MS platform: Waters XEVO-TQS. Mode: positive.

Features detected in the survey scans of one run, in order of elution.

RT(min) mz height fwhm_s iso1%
0.37 151.768 4.1e6 19 -
0.47 130.390 8.7e6 16 -
0.47 129.622 7.6e6 13 -
0.53 133.655 5.0e6 19 -
0.53 166.809 4.3e6 16 -
0.58 110.101 4.8e6 13 -
0.63 162.841 8.7e6 19 -
0.63 163.033 7.2e6 22 -
0.63 163.161 6.3e6 32 -
0.63 162.969 6.0e6 38 -
0.63 279.970 5.7e6 47 -
0.63 210.013 4.2e6 32 -
0.69 353.896 7.8e6 13 -
0.69 351.016 7.3e6 19 -
0.69 353.768 7.2e6 22 -
0.69 305.188 6.8e6 38 -
0.69 154.968 6.1e6 35 -
0.69 250.976 5.6e6 35 -
0.69 59.665 5.2e6 28 -
0.69 133.975 4.6e6 51 -
0.74 109.077 9.0e6 22 -
0.74 109.013 8.3e6 28 -
0.74 217.053 8.0e6 38 -
0.74 339.047 6.6e6 19 -
0.74 217.181 6.6e6 19 -
0.74 250.912 6.1e6 35 -
0.74 274.722 5.9e6 28 -
0.74 250.848 5.8e6 32 -
0.74 217.245 5.8e6 16 -
0.74 367.081 5.7e6 28 -
0.74 152.856 5.6e6 41 -
0.74 109.205 5.5e6 28 -
0.74 374.762 5.4e6 28 -
0.74 250.784 5.3e6 44 -
0.74 358.569 5.0e6 32 -
0.74 109.973 4.9e6 25 -
0.79 360.745 7.1e6 41 -
0.79 304.804 6.3e6 35 -
0.79 167.129 5.2e6 44 -
0.84 361.193 9.4e6 16 -
